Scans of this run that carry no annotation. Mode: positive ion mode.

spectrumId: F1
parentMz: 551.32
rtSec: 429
data:
  107.086: 11
  109.101: 17
  119.086: 9
  127.074: 10
  232.910: 9
  327.144: 9
  335.023: 9
  373.843: 9
  375.177: 72
  377.193: 44
  393.188: 14
  395.203: 13
  421.185: 63
  449.250: 264
  451.266: 119
  477.246: 150
  495.255: 106
  551.317: 999

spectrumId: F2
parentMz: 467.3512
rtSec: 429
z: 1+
data:
  105.070: 82
  107.086: 120
  109.101: 400
  111.081: 64
  119.086: 165
  121.101: 197
  123.117: 194
  131.085: 71
  133.101: 161
  135.117: 128
  137.096: 65
  145.101: 180
  147.117: 131
  149.132: 87
  151.112: 362
  159.117: 176
  161.132: 148
  171.117: 99
  173.132: 193
  175.148: 789
  177.164: 97
  185.132: 106
  187.148: 999
  189.164: 286
  199.148: 171
  201.164: 733
  203.179: 132
  213.164: 129
  215.179: 176
  219.174: 107
  241.195: 101
  269.226: 598
  389.320: 132
  407.331: 239
  449.342: 116
  467.351: 263

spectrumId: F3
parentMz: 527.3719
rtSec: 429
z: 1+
data:
  105.070: 55
  107.086: 115
  109.101: 357
  119.086: 113
  121.101: 138
  123.117: 247
  131.085: 65
  133.101: 131
  135.117: 92
  145.101: 116
  147.117: 90
  149.132: 56
  151.112: 679
  159.117: 136
  161.132: 137
  171.116: 71
  173.132: 168
  175.148: 718
  177.163: 70
  185.132: 126
  187.148: 999
  189.164: 297
  199.148: 155
  201.164: 650
  203.179: 125
  213.163: 103
  215.179: 175
  219.174: 117
  241.194: 63
  269.226: 605
  297.221: 64
  357.242: 135
  389.319: 131
  407.330: 203
  449.342: 129
  467.351: 112

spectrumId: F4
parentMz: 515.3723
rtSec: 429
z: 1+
data:
  105.070: 98
  107.086: 94
  109.101: 170
  119.086: 149
  121.101: 185
  123.117: 112
  131.085: 58
  133.101: 253
  135.117: 214
  137.132: 54
  145.101: 75
  147.117: 321
  149.132: 135
  159.117: 167
  161.132: 331
  163.148: 139
  173.132: 262
  175.148: 173
  187.148: 659
  189.163: 270
  191.143: 145
  191.179: 999
  201.164: 112
  203.179: 285
  205.158: 194
  205.194: 56
  215.143: 64
  215.179: 147
  217.195: 132
  229.194: 73
  233.153: 116
  241.195: 58
  247.169: 91
  377.319: 145
  395.331: 304
  437.341: 125

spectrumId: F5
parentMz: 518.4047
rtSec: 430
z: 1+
data:
  107.086: 56
  109.101: 59
  123.117: 36
  125.096: 390
  135.080: 42
  143.106: 27
  153.091: 55
  171.101: 193
  189.112: 476
  227.127: 999
  239.236: 56
  245.138: 346
  257.246: 22
  313.273: 509
  483.367: 481

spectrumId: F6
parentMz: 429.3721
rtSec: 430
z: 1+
data:
  105.070: 205
  107.086: 215
  109.101: 392
  111.117: 161
  119.086: 153
  121.101: 243
  123.117: 236
  131.086: 136
  133.101: 231
  135.117: 248
  143.085: 132
  145.101: 272
  147.117: 289
  149.132: 198
  157.101: 323
  159.117: 359
  161.132: 208
  163.112: 136
  163.148: 175
  171.117: 151
  173.132: 185
  175.112: 218
  185.132: 186
  187.148: 169
  197.132: 154
  199.148: 185
  201.164: 135
  211.148: 149
  213.163: 146
  239.179: 208
  253.194: 288
  271.206: 162
  383.368: 148
  393.351: 999
  411.362: 950
  429.373: 915

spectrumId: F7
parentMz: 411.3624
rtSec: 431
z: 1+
data:
  105.070: 123
  107.086: 220
  109.101: 333
  111.117: 190
  119.086: 172
  121.101: 205
  123.117: 213
  131.085: 144
  133.101: 203
  135.117: 220
  137.133: 111
  145.101: 329
  147.117: 244
  149.132: 168
  157.101: 390
  159.117: 515
  161.132: 241
  163.148: 108
  171.117: 170
  173.132: 256
  175.111: 182
  183.117: 112
  185.132: 172
  187.148: 146
  189.164: 106
  197.132: 137
  199.148: 178
  201.163: 121
  211.148: 207
  213.163: 160
  225.163: 142
  239.179: 141
  253.195: 227
  271.206: 104
  393.351: 994
  411.363: 999

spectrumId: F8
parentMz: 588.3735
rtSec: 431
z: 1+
data:
  165.018: 84
  190.997: 84
  209.008: 362
  227.018: 29
  237.003: 999
  255.013: 616
  311.076: 37

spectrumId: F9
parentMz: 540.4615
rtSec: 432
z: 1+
data:
  108.081: 34
  110.097: 100
  111.081: 63
  120.081: 91
  121.065: 109
  126.091: 202
  138.091: 999
  139.075: 166
  156.102: 698
  174.112: 280
  486.434: 28
  504.439: 44
  522.451: 497
  540.466: 285

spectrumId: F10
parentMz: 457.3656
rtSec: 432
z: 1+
data:
  105.070: 100
  107.086: 483
  109.101: 999
  111.117: 343
  119.086: 395
  121.101: 563
  123.117: 548
  125.096: 192
  133.101: 416
  135.117: 540
  137.096: 190
  137.133: 221
  145.101: 97
  147.117: 285
  149.132: 366
  159.117: 213
  161.132: 404
  163.148: 527
  175.147: 342
  187.147: 233
  189.163: 333
  191.179: 586
  201.163: 334
  203.179: 114
  205.159: 106
  215.179: 192
  217.158: 118
  219.175: 414
  233.190: 246
  249.184: 108
  287.237: 269
  327.266: 103
  421.348: 374
  439.356: 939
  447.345: 104
  457.366: 609

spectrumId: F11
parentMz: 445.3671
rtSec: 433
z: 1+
data:
  105.070: 206
  107.086: 367
  109.101: 430
  111.117: 271
  119.086: 213
  121.101: 362
  123.117: 307
  131.086: 199
  133.101: 280
  135.117: 344
  145.101: 393
  147.117: 291
  149.132: 224
  159.117: 309
  161.096: 188
  163.148: 189
  171.117: 180
  173.096: 283
  173.132: 237
  185.133: 197
  187.148: 212
  197.132: 192
  199.148: 248
  215.143: 205
  227.143: 225
  241.195: 194
  251.179: 287
  255.174: 262
  269.190: 479
  273.184: 244
  287.200: 596
  381.353: 264
  391.335: 442
  409.346: 642
  427.357: 999
  445.367: 573

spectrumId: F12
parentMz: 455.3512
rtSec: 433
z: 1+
data:
  107.086: 62
  109.101: 122
  119.086: 37
  121.101: 79
  123.117: 68
  133.101: 39
  135.117: 66
  137.096: 24
  137.133: 51
  147.117: 42
  149.133: 41
  153.091: 30
  161.133: 27
  163.148: 39
  175.148: 35
  187.148: 33
  189.164: 35
  191.142: 29
  191.179: 51
  203.143: 27
  203.180: 32
  205.195: 34
  217.158: 177
  217.194: 27
  231.138: 23
  299.200: 40
  391.336: 25
  395.331: 316
  409.346: 92
  419.329: 74
  437.341: 999
  455.348: 524

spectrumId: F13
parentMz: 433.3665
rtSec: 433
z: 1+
data:
  105.070: 220
  107.086: 999
  109.101: 535
  111.117: 285
  119.086: 110
  121.101: 467
  123.117: 278
  125.060: 95
  131.085: 92
  133.101: 430
  135.117: 652
  137.132: 104
  143.086: 98
  145.101: 293
  147.116: 487
  149.132: 328
  151.148: 89
  157.101: 103
  159.116: 209
  161.132: 224
  163.148: 325
  173.133: 97
  175.111: 126
  175.148: 236
  177.164: 98
  185.133: 89
  187.148: 256
  189.163: 109
  215.179: 92
  229.195: 211
  239.180: 234
  257.189: 136
  369.351: 308
  379.335: 478
  397.347: 749
  415.358: 545

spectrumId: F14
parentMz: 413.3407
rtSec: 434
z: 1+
data:
  105.070: 45
  107.086: 191
  109.065: 33
  109.101: 230
  111.081: 48
  111.117: 95
  119.086: 40
  121.101: 319
  123.117: 116
  125.133: 35
  133.101: 92
  135.117: 918
  137.132: 68
  145.101: 37
  147.117: 57
  149.132: 276
  151.148: 42
  159.117: 86
  161.132: 49
  163.148: 459
  165.164: 36
  173.132: 52
  177.164: 291
  187.148: 35
  191.179: 105
  199.148: 33
  205.195: 63
  213.163: 51
  219.211: 36
  227.180: 31
  255.212: 27
  275.273: 999
  367.337: 33
  385.347: 47
  395.371: 103
  413.336: 79

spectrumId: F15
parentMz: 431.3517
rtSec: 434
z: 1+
data:
  105.070: 106
  107.086: 286
  109.101: 314
  111.117: 135
  119.086: 88
  121.101: 309
  123.117: 201
  131.086: 104
  133.101: 145
  135.117: 674
  137.132: 110
  145.101: 126
  147.116: 129
  149.132: 250
  159.117: 119
  163.148: 365
  173.132: 91
  177.163: 227
  185.132: 91
  187.148: 93
  191.180: 108
  199.148: 116
  227.180: 89
  255.174: 88
  269.189: 122
  273.185: 114
  275.273: 999
  287.199: 221
  367.337: 148
  377.320: 102
  385.347: 149
  395.324: 134
  395.368: 99
  413.333: 310
  413.381: 162
  431.351: 96

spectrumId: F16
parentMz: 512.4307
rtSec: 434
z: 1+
data:
  105.070: 25
  107.086: 23
  108.081: 36
  109.102: 45
  110.097: 117
  111.081: 65
  119.085: 22
  120.081: 99
  121.065: 115
  121.101: 34
  126.091: 230
  133.101: 25
  135.117: 23
  138.091: 999
  139.075: 186
  147.117: 28
  156.102: 732
  174.112: 304
  175.148: 52
  176.151: 23
  187.148: 37
  189.163: 36
  190.168: 24
  201.164: 32
  202.167: 27
  203.179: 56
  204.183: 35
  350.340: 23
  356.353: 34
  392.340: 29
  458.400: 31
  476.410: 73
  494.420: 574
  512.432: 372

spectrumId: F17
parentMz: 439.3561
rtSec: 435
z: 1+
data:
  107.086: 38
  109.101: 104
  111.117: 29
  119.086: 50
  121.101: 70
  123.117: 63
  125.096: 47
  133.101: 62
  135.117: 66
  137.133: 26
  145.102: 19
  147.117: 39
  149.132: 50
  159.117: 25
  161.132: 39
  163.112: 20
  163.149: 28
  165.128: 21
  173.133: 28
  175.148: 39
  177.163: 34
  187.148: 29
  189.164: 48
  191.179: 33
  201.164: 20
  203.179: 32
  205.159: 21
  215.180: 25
  217.160: 22
  219.175: 23
  231.175: 28
  235.170: 22
  285.223: 28
  403.353: 24
  421.345: 139
  439.360: 999

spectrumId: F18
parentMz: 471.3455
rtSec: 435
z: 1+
data:
  107.086: 253
  109.102: 385
  119.086: 206
  121.101: 379
  123.117: 337
  133.101: 250
  135.117: 365
  137.132: 182
  145.101: 83
  147.117: 424
  149.133: 195
  159.116: 150
  161.132: 768
  175.148: 263
  176.151: 83
  187.148: 161
  188.152: 142
  189.163: 244
  190.167: 83
  191.180: 583
  193.122: 232
  201.164: 192
  202.167: 87
  203.180: 301
  204.183: 88
  213.162: 150
  215.179: 137
  217.196: 174
  231.211: 239
  261.221: 164
  269.226: 160
  285.222: 180
  393.347: 159
  425.344: 88
  453.337: 211
  471.348: 999

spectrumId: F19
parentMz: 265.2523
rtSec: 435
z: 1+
data:
  107.086: 332
  109.101: 609
  111.081: 54
  111.117: 332
  113.096: 35
  121.101: 670
  123.117: 274
  125.096: 77
  125.133: 52
  127.111: 23
  135.117: 763
  137.132: 157
  139.111: 53
  149.023: 88
  149.133: 511
  151.148: 109
  153.127: 26
  163.148: 345
  165.164: 121
  177.091: 39
  177.164: 207
  179.180: 29
  191.179: 161
  200.907: 26
  205.195: 44
  247.242: 855
  265.252: 999

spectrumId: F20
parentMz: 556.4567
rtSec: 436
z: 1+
data:
  105.070: 48
  109.065: 61
  109.101: 67
  111.081: 90
  121.101: 58
  135.116: 77
  136.076: 266
  137.059: 236
  142.086: 309
  154.086: 999
  155.070: 59
  172.097: 640
  190.109: 169
  249.025: 49
  264.283: 46
  294.299: 47
  385.062: 48
  494.367: 47
  520.434: 57
  538.444: 262

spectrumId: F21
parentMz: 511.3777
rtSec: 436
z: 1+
data:
  105.070: 154
  107.086: 188
  109.101: 314
  119.086: 332
  121.101: 247
  123.117: 117
  131.085: 67
  133.101: 397
  135.117: 168
  145.101: 116
  147.117: 376
  149.132: 126
  159.117: 130
  161.132: 306
  163.148: 128
  173.132: 205
  175.148: 742
  177.164: 166
  185.132: 135
  187.148: 555
  189.163: 442
  191.179: 120
  199.148: 124
  201.164: 575
  203.179: 999
  213.163: 72
  215.179: 235
  217.195: 96
  221.190: 91
  229.195: 152
  253.195: 56
  255.210: 74
  269.226: 56
  281.226: 125
  391.335: 268
  451.356: 147

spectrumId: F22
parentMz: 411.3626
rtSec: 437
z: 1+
data:
  105.070: 168
  107.086: 349
  109.065: 161
  109.101: 548
  119.086: 230
  121.101: 326
  123.117: 393
  131.086: 174
  133.101: 340
  135.117: 391
  137.132: 216
  145.101: 307
  147.117: 439
  149.132: 310
  157.101: 369
  159.117: 809
  161.132: 559
  163.148: 247
  171.117: 229
  173.132: 531
  175.148: 222
  177.164: 191
  185.132: 237
  187.148: 255
  197.133: 220
  199.148: 271
  201.164: 259
  211.148: 201
  213.164: 250
  225.164: 162
  239.180: 241
  253.195: 238
  255.210: 243
  257.190: 197
  393.351: 999
  411.362: 949

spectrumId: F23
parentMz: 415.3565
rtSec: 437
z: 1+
data:
  105.070: 245
  107.086: 321
  109.101: 466
  111.117: 229
  119.086: 175
  121.101: 292
  123.117: 296
  133.101: 282
  135.117: 277
  143.085: 94
  145.101: 263
  147.117: 369
  149.132: 240
  157.101: 352
  159.116: 372
  161.133: 174
  163.148: 168
  171.116: 170
  173.132: 234
  175.112: 163
  175.148: 91
  185.132: 175
  187.148: 149
  189.163: 146
  199.148: 91
  201.164: 97
  211.147: 173
  225.163: 197
  239.179: 175
  253.195: 178
  257.190: 158
  275.236: 92
  369.351: 152
  379.335: 854
  397.345: 966
  415.356: 999

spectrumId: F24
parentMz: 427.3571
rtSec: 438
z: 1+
data:
  105.070: 111
  107.086: 257
  109.101: 620
  111.117: 108
  119.086: 132
  121.101: 365
  123.117: 270
  133.101: 200
  135.117: 262
  137.132: 185
  145.101: 238
  147.117: 249
  149.133: 281
  153.091: 139
  159.117: 178
  161.132: 211
  163.148: 181
  173.133: 92
  175.148: 116
  187.148: 149
  189.164: 102
  191.107: 104
  191.179: 90
  199.148: 96
  201.162: 106
  205.195: 278
  213.164: 90
  217.195: 152
  227.180: 89
  231.211: 96
  241.195: 149
  269.190: 95
  381.350: 320
  391.335: 120
  409.345: 393
  427.357: 999

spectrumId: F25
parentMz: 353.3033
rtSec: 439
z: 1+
data:
  107.086: 312
  109.101: 610
  111.117: 115
  121.101: 648
  123.081: 50
  123.117: 402
  127.112: 256
  131.086: 52
  133.101: 101
  135.117: 430
  137.095: 44
  137.132: 129
  139.112: 215
  141.127: 420
  145.101: 46
  147.116: 55
  149.096: 51
  149.132: 247
  151.112: 51
  151.148: 158
  153.127: 213
  159.116: 45
  163.148: 54
  169.122: 386
  169.158: 234
  173.133: 101
  183.138: 999
  233.226: 106
  239.236: 60
  243.212: 52
  251.237: 209
  261.220: 160
  279.231: 306
  307.298: 61
  335.294: 274
  353.303: 554

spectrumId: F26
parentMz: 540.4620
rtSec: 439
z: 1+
data:
  108.081: 45
  110.097: 62
  111.117: 53
  120.081: 68
  121.065: 69
  121.102: 38
  126.091: 247
  138.091: 999
  139.075: 221
  156.102: 642
  166.013: 27
  174.112: 283
  499.372: 212
  504.435: 43
  522.452: 647
  540.462: 374

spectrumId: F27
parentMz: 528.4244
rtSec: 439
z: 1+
data:
  105.071: 24
  107.086: 27
  108.081: 38
  109.065: 86
  109.101: 69
  111.081: 88
  111.117: 31
  119.086: 26
  121.101: 23
  124.076: 91
  125.060: 35
  126.091: 27
  131.086: 76
  133.101: 29
  135.116: 29
  136.076: 231
  137.060: 249
  142.086: 276
  145.101: 71
  147.117: 29
  149.060: 22
  149.095: 26
  153.091: 23
  154.086: 999
  155.070: 121
  157.102: 21
  167.107: 32
  172.096: 561
  173.095: 37
  190.107: 178
  191.106: 158
  353.305: 38
  487.374: 38
  492.404: 89
  510.414: 303
  528.429: 221

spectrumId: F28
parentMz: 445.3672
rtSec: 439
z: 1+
data:
  105.070: 107
  107.086: 163
  109.101: 254
  111.117: 108
  119.086: 95
  121.101: 153
  123.117: 197
  131.085: 85
  133.101: 160
  135.117: 140
  137.132: 119
  145.101: 249
  147.117: 273
  149.132: 144
  159.117: 358
  161.132: 213
  163.112: 122
  173.132: 123
  175.148: 85
  177.127: 105
  187.148: 124
  199.148: 135
  205.122: 124
  213.163: 110
  227.179: 146
  233.226: 119
  241.195: 212
  269.190: 100
  283.242: 87
  287.200: 101
  341.320: 116
  381.351: 999
  391.336: 112
  399.362: 356
  409.346: 364
  427.356: 380

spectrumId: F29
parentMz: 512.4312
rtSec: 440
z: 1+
data:
  108.082: 35
  110.060: 33
  110.096: 88
  111.081: 51
  120.081: 90
  121.065: 106
  126.091: 276
  138.091: 999
  139.075: 175
  142.086: 82
  144.102: 28
  154.086: 238
  156.102: 719
  172.098: 35
  174.113: 249
  356.355: 37
  476.409: 75
  494.420: 572
  512.433: 397

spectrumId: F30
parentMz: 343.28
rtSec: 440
data:
  101.024: 999
  105.034: 90
  119.034: 162
  163.075: 119

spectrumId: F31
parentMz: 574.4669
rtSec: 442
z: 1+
data:
  108.081: 74
  109.065: 66
  111.081: 73
  112.076: 24
  113.060: 50
  124.076: 53
  126.091: 41
  133.086: 44
  136.076: 247
  137.060: 397
  142.086: 328
  154.086: 999
  155.070: 222
  172.096: 728
  190.107: 379
  208.119: 50
  257.029: 91
  258.032: 43
  366.372: 24
  378.368: 47
  384.383: 34
  408.382: 27
  502.423: 26
  520.436: 110
  538.446: 566
  556.457: 285

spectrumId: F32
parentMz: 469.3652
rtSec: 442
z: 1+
data:
  107.085: 163
  109.101: 511
  111.117: 94
  119.086: 48
  121.101: 227
  123.117: 511
  133.101: 166
  135.117: 190
  137.132: 999
  147.116: 133
  149.132: 192
  151.147: 47
  159.116: 96
  161.132: 164
  163.148: 87
  171.116: 231
  173.132: 282
  175.148: 106
  177.163: 108
  179.179: 101
  187.148: 86
  189.163: 133
  191.179: 106
  199.148: 123
  201.164: 260
  203.179: 156
  213.165: 48
  215.179: 92
  227.179: 78
  231.137: 124
  241.195: 106
  245.226: 89
  351.304: 240
  391.334: 83
  409.347: 253
  469.368: 483

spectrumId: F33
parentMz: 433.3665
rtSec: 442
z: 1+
data:
  105.070: 115
  107.086: 621
  109.101: 293
  111.117: 151
  119.086: 73
  121.101: 297
  123.117: 139
  133.101: 279
  135.117: 282
  139.075: 315
  145.101: 128
  147.117: 211
  149.132: 218
  157.101: 63
  159.116: 159
  161.132: 174
  163.148: 156
  173.132: 142
  175.148: 167
  177.164: 71
  187.148: 133
  189.163: 69
  199.148: 67
  201.164: 71
  203.143: 146
  215.178: 156
  229.158: 134
  229.196: 77
  239.178: 113
  243.174: 143
  257.190: 190
  261.257: 74
  369.351: 401
  379.335: 418
  397.346: 600
  415.356: 999

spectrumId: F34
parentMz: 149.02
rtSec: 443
data:
  105.034: 585
  107.086: 37
  121.028: 159
  131.049: 28
  149.023: 999

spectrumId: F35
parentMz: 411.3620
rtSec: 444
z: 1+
data:
  105.070: 89
  107.086: 135
  109.065: 288
  109.101: 292
  111.117: 121
  119.086: 111
  121.101: 141
  123.117: 177
  127.075: 107
  131.086: 76
  133.101: 111
  135.117: 127
  137.132: 90
  143.086: 68
  145.101: 147
  147.117: 146
  149.132: 112
  157.101: 286
  159.116: 257
  161.132: 195
  163.148: 67
  171.117: 81
  173.132: 103
  175.112: 73
  175.148: 68
  185.132: 92
  197.132: 87
  199.148: 59
  211.148: 94
  213.165: 85
  225.164: 74
  239.179: 93
  253.194: 137
  271.205: 61
  393.352: 347
  411.362: 999

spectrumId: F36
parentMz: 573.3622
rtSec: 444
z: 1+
data:
  133.086: 30
  139.039: 31
  165.018: 63
  167.034: 46
  183.028: 104
  211.023: 161
  239.018: 50
  257.029: 999

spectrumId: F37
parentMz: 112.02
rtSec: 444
data:
  100.957: 999
  104.952: 319

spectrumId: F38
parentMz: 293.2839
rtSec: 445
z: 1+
data:
  105.070: 23
  107.086: 260
  109.101: 208
  111.117: 92
  119.086: 44
  121.101: 296
  123.081: 21
  123.117: 80
  135.117: 999
  137.096: 25
  137.132: 56
  149.132: 267
  151.112: 291
  163.111: 54
  163.148: 310
  177.128: 22
  177.164: 180
  191.180: 23
  223.132: 20
  275.201: 46
  275.274: 85
  293.282: 121

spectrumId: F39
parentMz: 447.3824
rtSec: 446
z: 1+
data:
  107.086: 305
  109.101: 381
  111.117: 178
  119.086: 97
  121.101: 185
  123.117: 154
  125.060: 169
  133.101: 124
  135.117: 276
  145.101: 194
  147.117: 283
  149.132: 270
  153.091: 107
  157.101: 185
  159.117: 255
  161.132: 198
  163.112: 104
  163.148: 189
  171.117: 111
  173.132: 172
  175.112: 261
  185.132: 129
  187.148: 104
  189.163: 96
  201.163: 127
  215.144: 98
  229.195: 103
  239.179: 113
  253.195: 155
  257.188: 106
  271.205: 144
  303.266: 233
  383.367: 151
  393.351: 478
  411.362: 999
  429.372: 542

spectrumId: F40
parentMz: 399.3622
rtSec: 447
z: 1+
data:
  105.070: 213
  107.086: 209
  109.101: 379
  111.117: 128
  119.086: 155
  121.102: 184
  123.117: 227
  131.085: 126
  133.101: 278
  135.117: 257
  137.132: 137
  145.101: 228
  147.117: 245
  149.133: 175
  159.116: 681
  161.132: 430
  163.148: 142
  173.132: 246
  175.148: 79
  177.127: 187
  184.073: 426
  185.132: 125
  187.148: 157
  189.163: 71
  199.132: 70
  199.148: 231
  201.164: 161
  213.164: 237
  215.179: 131
  241.195: 148
  247.241: 65
  255.210: 201
  264.269: 244
  381.313: 85
  381.352: 999
  399.363: 131

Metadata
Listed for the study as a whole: Homo sapiens, Felis catus
Mass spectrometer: qExactive
Extract: 70% methanol swab extract
Method: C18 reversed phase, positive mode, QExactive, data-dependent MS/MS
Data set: Fermentation Festival Samples GNPS
Tags: Fermentation
Repository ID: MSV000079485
